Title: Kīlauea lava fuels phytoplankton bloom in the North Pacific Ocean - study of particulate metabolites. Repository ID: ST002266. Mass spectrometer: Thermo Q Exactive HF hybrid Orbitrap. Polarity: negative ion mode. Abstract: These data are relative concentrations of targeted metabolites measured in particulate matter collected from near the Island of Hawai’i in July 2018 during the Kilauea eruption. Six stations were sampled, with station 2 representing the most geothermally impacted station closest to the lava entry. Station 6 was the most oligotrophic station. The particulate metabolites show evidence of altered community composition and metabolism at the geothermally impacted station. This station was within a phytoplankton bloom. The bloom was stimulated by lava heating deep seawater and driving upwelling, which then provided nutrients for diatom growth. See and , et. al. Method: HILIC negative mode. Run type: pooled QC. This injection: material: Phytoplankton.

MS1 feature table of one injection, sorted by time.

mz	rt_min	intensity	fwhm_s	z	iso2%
123.9011	4.28	2.9e5	62	-	-
256.0863	4.30	1.3e5	49	-	-
61.0221	4.30	8.3e4	7	-	-
84.9501	4.32	2.3e5	11	-	-
60.9794	4.33	9.0e4	6	-	-
83.0240	4.35	3.0e5	13	-	-
91.0291	4.35	1.1e5	7	-	-
226.1085	4.36	7.6e4	12	-	-
234.8723	4.36	7.6e4	22	-	-
261.0966	4.38	2.4e5	21	-	-
60.9566	4.38	2.3e5	14	-	-
239.1132	4.38	6.2e4	15	-	-
164.0347	4.41	1.1e5	61	-	-
118.9259	4.41	1.1e5	62	-	-
78.9657	4.44	1.0e5	21	-	-
237.8716	4.44	7.9e4	11	-	-
227.7625	4.46	1.0e5	7	-	-
61.0095	4.47	1.2e5	21	-	-
60.9740	4.47	1.0e5	16	-	-
250.1453	4.50	9.7e4	16	-	-
311.1695	4.52	9.4e4	21	-	-
238.8703	4.52	7.8e4	9	-	-
205.8671	4.52	6.9e4	14	-	-
249.0986	4.52	6.6e4	12	-	-
61.1146	4.55	3.2e5	7	-	-
60.9475	4.55	1.7e5	15	-	-
61.0360	4.55	1.6e5	10	-	-
61.0108	4.55	1.0e5	9	-	-
265.1485	4.55	8.5e4	31	-	-
107.0353	4.56	2.6e5	7	-	-
227.7592	4.56	1.4e5	9	-	-
366.0360	4.56	9.1e4	21	-	-
214.0820	4.58	2.3e5	5	-	-
60.9567	4.60	2.1e5	45	-	-
155.9462	4.60	8.6e4	63	-	-
208.9344	4.61	5.9e4	6	-	-
139.0316	4.63	7.5e4	13	-	-
164.0017	4.64	1.6e5	24	-	-
227.7621	4.66	1.3e5	15	-	-
115.0391	4.66	9.4e4	47	-	-
